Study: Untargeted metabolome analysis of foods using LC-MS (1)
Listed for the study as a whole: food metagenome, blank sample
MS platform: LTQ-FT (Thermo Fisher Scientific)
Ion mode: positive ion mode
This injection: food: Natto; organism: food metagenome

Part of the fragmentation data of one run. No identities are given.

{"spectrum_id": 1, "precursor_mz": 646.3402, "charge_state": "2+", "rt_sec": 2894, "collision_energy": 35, "peak_list": {"729.3228": 100, "563.3941": 89, "531.3832": 19, "1009.5310": 18, "1110.5909": 18, "730.3426": 10, "1079.5382": 8, "555.7947": 6, "628.3622": 6, "1061.5933": 5, "823.4576": 5, "540.2356": 4, "1111.6868": 4, "283.2194": 3, "898.6341": 3, "564.4607": 3}}

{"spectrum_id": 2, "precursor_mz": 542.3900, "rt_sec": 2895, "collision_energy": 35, "peak_list": {"376.1501": 100, "411.2153": 54, "348.2161": 41, "524.2772": 37, "523.2720": 35, "377.2097": 30, "477.2816": 23, "330.1838": 20, "340.1602": 19, "359.1758": 18, "349.2324": 16, "478.2605": 16, "505.2014": 13, "331.2015": 12, "358.0707": 12, "316.1695": 12, "313.1819": 11, "428.2042": 11, "410.2662": 10, "383.3062": 9, "227.1105": 7, "263.0009": 7, "506.2924": 7, "496.3712": 6, "429.2484": 6, "298.0838": 5, "295.1183": 4, "314.2581": 4, "235.1180": 4, "184.9610": 4, "360.1721": 4, "495.2870": 3}}

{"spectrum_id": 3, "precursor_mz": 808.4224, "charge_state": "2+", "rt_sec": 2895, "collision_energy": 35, "peak_list": {"791.5453": 100, "677.2355": 71, "695.2248": 57, "1032.0526": 55, "790.3597": 49, "643.4605": 35, "781.8992": 35, "546.3826": 34, "1083.6426": 33, "689.6239": 31, "1002.9672": 30, "772.4737": 30, "512.0941": 27, "545.6949": 26, "1129.5028": 26, "650.9225": 26, "659.6723": 24, "440.5066": 23, "1090.6129": 23, "401.6341": 23, "746.8558": 22, "711.4691": 22, "662.2971": 21, "727.7133": 20, "719.3184": 20, "575.3743": 20, "658.6492": 19, "900.4739": 18, "636.8113": 18, "723.7612": 18, "487.0542": 17, "626.9174": 17, "673.4769": 17, "795.6679": 17, "745.7739": 16, "449.1434": 16}}

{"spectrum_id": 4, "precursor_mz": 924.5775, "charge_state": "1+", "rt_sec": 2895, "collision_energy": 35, "peak_list": {"849.5421": 100, "385.2787": 28, "540.3282": 26, "736.4597": 25, "732.4622": 13, "750.4389": 7, "427.1672": 7, "704.5914": 6, "906.4890": 6, "637.5424": 6, "512.3739": 6, "623.4237": 6, "831.1094": 5, "718.4555": 5, "821.5123": 3, "804.8929": 3}}

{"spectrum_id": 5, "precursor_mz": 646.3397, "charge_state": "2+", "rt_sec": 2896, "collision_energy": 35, "peak_list": {"729.3615": 100, "563.4621": 58, "1009.5662": 22, "531.4229": 22, "1110.6433": 21, "515.1790": 17, "628.4869": 16, "514.2065": 15, "728.7576": 14, "1079.7660": 11, "627.5149": 9, "630.1603": 8, "540.1448": 7, "724.6498": 7, "549.4418": 6, "1159.6506": 6, "796.9531": 6, "637.4450": 5, "536.6868": 5, "1061.7087": 5, "383.2341": 5, "749.4025": 4, "475.4160": 4, "602.3761": 4, "555.5561": 4, "283.2178": 4, "982.4724": 4, "752.3768": 4, "794.5811": 4, "823.5350": 3, "898.4241": 3, "487.2983": 3, "486.2791": 3, "499.3262": 3, "418.2861": 3, "507.2048": 3}}

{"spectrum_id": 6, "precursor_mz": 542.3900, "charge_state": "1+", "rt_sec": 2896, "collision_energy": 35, "peak_list": {"376.1496": 100, "411.2012": 56, "348.2130": 42, "523.2635": 38, "524.3470": 37, "377.2559": 31, "477.2748": 24, "340.1467": 21, "330.1551": 18, "359.1213": 17, "349.1823": 15, "428.1180": 13, "316.1943": 13, "410.2729": 12, "383.3251": 12, "478.3399": 12, "505.1476": 12, "358.0630": 11, "313.2556": 11, "331.1556": 10, "227.0512": 9, "506.2798": 8, "263.0164": 7, "496.4218": 5, "298.1826": 5, "495.2857": 5, "360.1506": 5, "235.0847": 4, "314.2598": 4, "295.1968": 4, "429.2852": 4}}

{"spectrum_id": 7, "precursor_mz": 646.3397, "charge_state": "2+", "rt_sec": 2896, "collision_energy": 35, "peak_list": {"729.3352": 100, "563.3980": 88, "1110.6204": 19, "1009.5654": 18, "531.4012": 17, "730.3524": 9, "1079.5234": 8, "555.7856": 7, "1061.4913": 6, "628.3644": 5, "283.2197": 4, "823.4860": 4, "564.5030": 3, "540.2741": 3}}

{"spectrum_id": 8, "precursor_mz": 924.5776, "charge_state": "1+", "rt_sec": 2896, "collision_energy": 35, "peak_list": {"849.5234": 100, "385.3456": 47, "736.4404": 29, "540.3251": 24, "750.2689": 16, "704.4969": 11, "427.2766": 9, "891.3918": 8, "623.2873": 7, "582.3699": 7, "807.5618": 6, "911.8710": 6, "732.5056": 6, "897.4118": 5, "867.4557": 5, "906.6063": 5, "858.5714": 5, "524.4370": 5, "421.4390": 4, "833.3129": 4, "783.3712": 4, "831.4757": 4, "663.3917": 4, "872.5013": 4, "413.1319": 4, "562.2729": 3, "698.5632": 3, "789.0049": 3, "722.4750": 3, "575.6729": 3, "492.2244": 3}}

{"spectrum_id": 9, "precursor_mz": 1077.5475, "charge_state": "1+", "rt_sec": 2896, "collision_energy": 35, "peak_list": {"963.7491": 100, "831.6268": 100, "931.5625": 100, "1059.3984": 97, "608.5107": 94, "1058.6272": 88, "601.7682": 81, "807.4537": 80, "1005.1880": 71, "832.4741": 70, "954.8502": 69, "1024.2572": 65, "1042.3438": 65, "947.6594": 64, "778.7227": 63, "849.7640": 62, "930.0852": 56, "1002.1622": 53, "782.4373": 52, "1022.8345": 50, "1067.9000": 49, "793.6644": 48, "921.5482": 47, "993.0146": 47, "455.3555": 47, "960.8154": 45, "886.6396": 43, "695.2802": 43, "742.3182": 43, "840.1656": 43, "946.4347": 42, "978.2352": 41, "892.4520": 40, "610.5247": 39, "797.5359": 37, "696.4538": 37}}

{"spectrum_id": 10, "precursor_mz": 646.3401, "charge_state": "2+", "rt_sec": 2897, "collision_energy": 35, "peak_list": {"729.3531": 100, "563.3492": 73, "531.4538": 23, "1009.5589": 19, "1110.5249": 13, "1079.6335": 9, "1061.5637": 9, "628.4613": 8, "514.2966": 5, "555.7287": 4, "898.5699": 4}}

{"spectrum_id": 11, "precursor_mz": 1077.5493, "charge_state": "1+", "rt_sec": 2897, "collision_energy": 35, "peak_list": {"1056.2501": 100, "1059.4634": 59, "857.4926": 50, "851.3397": 39, "865.4183": 36, "1023.4225": 33, "834.5486": 33, "1033.6401": 31, "964.9125": 30, "1024.3020": 30, "978.5515": 29, "1038.8459": 27, "967.8217": 25, "1053.2937": 25, "1031.6431": 25, "1053.9750": 25, "946.3959": 24, "1047.8462": 22, "602.3101": 21, "467.2990": 21, "895.1090": 21, "687.7056": 21, "561.5182": 20, "527.1362": 19, "688.4933": 19, "957.5073": 19, "875.3464": 18, "930.8914": 18, "819.8502": 18, "1060.8052": 18, "755.4641": 17, "702.0848": 17, "512.3430": 15, "861.6813": 15, "966.9418": 15, "883.9346": 15}}

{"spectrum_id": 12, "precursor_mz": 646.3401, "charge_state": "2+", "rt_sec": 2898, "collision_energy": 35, "peak_list": {"729.3720": 100, "563.3785": 96, "531.4337": 21, "1009.5108": 20, "1110.5602": 20, "730.4622": 16, "1061.5776": 7, "1079.7864": 6, "283.1575": 5, "555.8334": 5, "628.3084": 5, "823.4749": 5, "564.4186": 5, "1111.8080": 5}}

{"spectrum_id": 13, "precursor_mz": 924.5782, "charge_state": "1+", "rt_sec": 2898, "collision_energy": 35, "peak_list": {"849.4398": 100, "736.4028": 26, "385.2701": 21, "540.2962": 20, "732.4103": 14, "750.4196": 11, "821.5759": 11, "831.4747": 7, "427.1842": 5, "906.4238": 5, "619.3629": 4, "637.5444": 3, "718.3000": 3}}

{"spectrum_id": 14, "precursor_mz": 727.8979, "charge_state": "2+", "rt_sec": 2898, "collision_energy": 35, "peak_list": {"662.5081": 100, "627.0578": 49, "915.5266": 18, "1016.6108": 18, "709.7438": 16, "653.4910": 14, "648.4478": 13, "1244.7078": 11, "710.4156": 11, "582.4653": 11, "605.9250": 10, "1123.6460": 10, "681.4206": 9, "986.5076": 9, "326.2520": 9, "562.3158": 9, "469.2797": 8, "828.4865": 7, "1045.7029": 7, "545.2662": 7, "718.9949": 7, "596.3311": 6, "1129.5403": 6, "873.4510": 6, "1323.6854": 6, "540.4300": 6, "998.6815": 5, "704.8745": 5, "522.3607": 5, "885.6686": 5, "609.2232": 4, "774.3812": 4, "756.5558": 4, "546.2003": 4, "644.4227": 4, "692.3762": 4}}

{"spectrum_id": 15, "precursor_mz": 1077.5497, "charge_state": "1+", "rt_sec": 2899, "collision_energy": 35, "peak_list": {"1042.7343": 100, "853.6599": 60, "802.4827": 51, "485.4600": 40, "504.4665": 40, "908.3112": 39, "968.6687": 37, "976.5850": 34, "788.5302": 31, "591.5436": 29, "799.4730": 27, "1040.3136": 27, "924.4120": 25, "662.5906": 22, "814.3740": 22, "453.3202": 21, "729.1855": 20, "700.8026": 20, "912.3425": 14, "871.4668": 14, "962.8687": 12, "877.2203": 12, "1060.8235": 11, "957.5713": 9, "554.5722": 9}}

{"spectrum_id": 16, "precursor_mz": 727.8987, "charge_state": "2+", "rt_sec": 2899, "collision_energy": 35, "peak_list": {"662.4976": 100, "627.0217": 57, "710.2960": 32, "1244.6945": 26, "653.3751": 24, "1016.5421": 21, "915.5662": 19, "1123.5574": 17, "648.4730": 15, "562.2321": 14, "718.9439": 14, "681.3368": 13, "605.9324": 12, "469.3111": 11, "596.0483": 10, "582.4249": 10, "986.5703": 9, "828.5045": 9, "545.2769": 8, "709.2971": 8, "326.2323": 8, "540.3197": 8, "546.2830": 8, "1129.5312": 8, "1113.6433": 8, "692.3062": 8, "612.9593": 8, "756.3809": 7, "1042.6301": 7, "873.4708": 7, "1045.4805": 7, "784.4800": 7, "644.4017": 6, "663.6168": 6, "855.6701": 5, "550.5334": 5}}

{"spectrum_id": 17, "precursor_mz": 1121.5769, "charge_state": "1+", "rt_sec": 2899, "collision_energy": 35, "peak_list": {"1103.4438": 100, "1102.5725": 82, "877.6101": 42, "859.5808": 38, "1077.5935": 35, "1044.2289": 34, "1022.3879": 33, "1046.8745": 31, "1000.4624": 27, "955.6042": 26, "989.6438": 25, "922.1997": 24, "1096.2203": 22, "1013.6927": 22, "823.5206": 22, "893.4711": 21, "999.4211": 21, "1104.4272": 21, "1065.5774": 21, "1028.8425": 20, "808.5288": 20, "974.5300": 20, "969.7358": 20, "935.5178": 20, "1005.8352": 20, "1068.4302": 19, "1015.6588": 19, "1059.3137": 19, "973.4495": 18, "860.4745": 18, "959.0027": 18, "482.0728": 18, "1085.5906": 17, "1047.5386": 17, "837.9749": 17, "646.5837": 17}}

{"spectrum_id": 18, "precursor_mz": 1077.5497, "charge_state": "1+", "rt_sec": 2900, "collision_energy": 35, "peak_list": {"947.3114": 100, "852.4061": 63, "1034.6200": 58, "956.1844": 57, "629.7790": 57, "1000.9016": 53, "1040.0288": 50, "1043.8306": 49, "1039.3196": 42, "874.3152": 41, "997.9753": 37, "1020.3650": 30, "1060.2134": 30, "1048.7799": 29, "925.7438": 25, "807.3263": 24, "964.6648": 23, "860.0942": 23, "635.2800": 22, "731.2455": 21, "623.2864": 21, "819.7798": 21, "650.3544": 19, "891.4534": 19, "767.4869": 18, "940.9945": 18, "688.4467": 18, "929.3750": 17, "659.4760": 16, "945.0669": 16, "960.6670": 15, "515.4240": 15, "657.0359": 14, "436.1626": 14, "585.9822": 14, "1059.4318": 13}}

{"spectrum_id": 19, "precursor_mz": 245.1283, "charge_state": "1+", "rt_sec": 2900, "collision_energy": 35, "peak_list": {"217.1066": 100, "120.0225": 53, "200.0180": 6, "69.9582": 5, "228.2778": 4, "85.9489": 3, "188.8293": 3}}

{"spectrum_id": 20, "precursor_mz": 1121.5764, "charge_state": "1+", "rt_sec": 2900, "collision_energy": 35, "peak_list": {"1103.5809": 100, "1032.2122": 84, "878.2664": 79, "989.9453": 71, "1034.4895": 65, "1098.5684": 55, "972.5531": 50, "897.6340": 49, "1043.1873": 47, "1102.8263": 46, "943.4194": 45, "848.2133": 44, "858.6886": 42, "1094.8740": 40, "1011.5354": 36, "1077.8904": 34, "1074.8221": 32, "1001.9873": 32, "871.2501": 32, "1002.7881": 31, "1061.3474": 29, "825.4646": 29, "655.1323": 29, "723.6934": 29, "904.8182": 28, "938.8774": 27, "1079.2281": 25, "1105.7372": 25, "804.2103": 24, "824.2400": 23, "959.3331": 23, "1063.3729": 23, "1088.9922": 21, "835.0287": 20, "686.4588": 20, "650.2883": 19}}

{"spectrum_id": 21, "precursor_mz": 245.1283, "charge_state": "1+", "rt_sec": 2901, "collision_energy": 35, "peak_list": {"217.0652": 100, "120.0201": 59, "200.0949": 8, "69.8942": 5, "228.1041": 4}}

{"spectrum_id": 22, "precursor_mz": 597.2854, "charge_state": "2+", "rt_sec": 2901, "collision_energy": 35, "peak_list": {"574.6995": 100, "583.3477": 49, "1062.3315": 45, "531.7164": 33, "523.0046": 29, "509.2132": 19, "579.8463": 18, "916.2728": 17, "579.1260": 8, "1045.4431": 8, "1017.3938": 8, "565.9810": 8, "517.7000": 7, "514.0613": 7, "876.3072": 6, "588.4654": 5, "507.2848": 5, "1013.3577": 4, "1044.6385": 4, "278.2384": 3, "500.2000": 3, "318.2135": 3}}

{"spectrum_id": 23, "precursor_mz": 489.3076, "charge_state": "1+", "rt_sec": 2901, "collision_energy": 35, "peak_list": {"263.1419": 100, "374.1765": 69, "358.2324": 36, "279.1746": 18, "229.2796": 14, "471.2312": 13, "211.0945": 13, "329.2322": 13, "226.9914": 9, "313.1208": 9, "245.1786": 6, "183.1980": 5, "324.1561": 4, "402.3140": 4, "443.2334": 3, "376.1957": 3}}

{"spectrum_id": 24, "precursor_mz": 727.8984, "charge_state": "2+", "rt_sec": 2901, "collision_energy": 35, "peak_list": {"662.5486": 100, "626.9940": 43, "653.2844": 23, "562.3447": 17, "545.2596": 17, "710.2225": 17, "915.5397": 14, "1016.6418": 13, "1123.6541": 13, "582.3931": 13, "681.4072": 11, "596.4249": 11, "617.9330": 11, "605.9659": 10, "648.4257": 10, "1244.6320": 9, "709.3207": 9, "828.0891": 9, "469.2106": 8, "718.7343": 8, "1323.7446": 8, "326.2719": 8, "692.3140": 8, "610.3571": 7, "663.5738": 7, "544.2054": 7, "873.5027": 7, "653.8979": 7, "499.4031": 6, "986.7373": 6, "439.2300": 6, "774.2093": 6, "433.2345": 6, "1124.6428": 5, "711.1044": 5, "855.3522": 5}}

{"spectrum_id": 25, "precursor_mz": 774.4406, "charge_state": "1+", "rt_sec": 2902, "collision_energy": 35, "peak_list": {"625.4011": 100, "756.3938": 28, "588.1893": 21, "597.1889": 18, "643.4681": 14, "757.6827": 12, "562.6849": 11, "727.8425": 7, "376.2082": 7, "414.4506": 7, "417.2028": 6, "468.4099": 6, "661.5510": 6, "350.1242": 5, "439.0118": 5, "358.2949": 5, "640.5037": 5, "531.5060": 5, "586.4353": 5, "579.3582": 5, "389.1993": 5, "336.2515": 4, "314.3772": 4, "572.1620": 4, "323.1203": 4, "627.3759": 4, "360.1821": 4, "499.2745": 4, "469.5308": 4, "480.4276": 3, "765.4507": 3}}

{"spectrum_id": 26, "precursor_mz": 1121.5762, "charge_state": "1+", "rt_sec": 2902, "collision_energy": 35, "peak_list": {"1053.1262": 100, "917.8368": 44, "1005.6035": 43, "823.2842": 42, "1024.0203": 35, "784.1401": 34, "1102.8069": 32, "1032.0016": 31, "1021.7734": 30, "919.3563": 28, "1105.5503": 25, "757.5098": 23, "353.1873": 23, "695.8299": 20, "801.2640": 18, "939.8201": 17, "1092.9436": 16, "908.5654": 15, "998.9779": 15, "305.8617": 14, "586.8330": 13, "628.5391": 13, "635.4631": 12, "1107.6743": 12, "972.1152": 12, "749.3207": 12, "789.5268": 11, "1037.4802": 11, "1095.7773": 11, "910.1965": 11, "876.7111": 10, "702.2350": 9, "811.7290": 9, "818.7744": 9, "846.6492": 9, "936.1381": 8}}

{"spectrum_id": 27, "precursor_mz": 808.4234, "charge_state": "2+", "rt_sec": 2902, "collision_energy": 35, "peak_list": {"988.5782": 100, "987.2974": 64, "629.5043": 57, "955.4106": 39, "630.5590": 28, "954.2684": 24, "874.5493": 21, "1338.5363": 17, "790.6320": 15, "662.2852": 13, "678.5848": 13, "793.3300": 12, "969.6855": 11, "749.3568": 11, "538.4423": 10, "743.5568": 10, "875.4697": 10, "605.2128": 10, "791.5328": 10, "797.2844": 8, "1090.9730": 8, "764.5969": 8, "996.4527": 8, "742.4257": 8, "1106.7810": 7, "795.0633": 7, "971.6348": 7, "677.4592": 6, "970.7158": 6, "829.9427": 6, "645.4106": 6, "857.7739": 6, "905.1746": 6, "1311.4507": 5, "1011.8311": 5, "691.5733": 5}}

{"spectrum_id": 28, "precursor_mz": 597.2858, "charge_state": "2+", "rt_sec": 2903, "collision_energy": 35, "peak_list": {"574.6686": 100, "1062.3027": 41, "583.2907": 39, "523.0225": 24, "531.6733": 23, "579.6071": 22, "509.0870": 11, "916.3602": 9, "1044.2954": 8, "1045.3920": 8, "588.1644": 7, "876.3998": 6, "1017.2700": 6, "517.8403": 5, "507.1209": 4, "578.6960": 4, "547.6210": 4, "575.8564": 4, "933.4431": 3, "432.0978": 3, "464.8251": 3, "1013.5889": 3, "565.6307": 3}}

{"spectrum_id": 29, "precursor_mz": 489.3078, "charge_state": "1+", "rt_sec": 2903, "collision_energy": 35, "peak_list": {"263.1474": 100, "374.1942": 91, "358.1612": 86, "211.1057": 39, "279.1927": 36, "471.2102": 34, "329.1984": 28, "229.1663": 20, "245.1898": 16, "443.1472": 15, "227.0481": 12, "183.0872": 9, "313.2755": 8, "357.2612": 8, "324.1929": 7, "359.2866": 5, "463.6915": 5, "376.3453": 4, "441.3094": 4, "479.9519": 3, "203.1054": 3, "225.0229": 3}}

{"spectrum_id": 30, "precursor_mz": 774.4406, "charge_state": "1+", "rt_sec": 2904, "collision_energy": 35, "peak_list": {"588.2430": 100, "625.2844": 30, "475.2193": 17, "756.3490": 7, "597.2427": 5, "560.1481": 4, "411.2610": 3}}
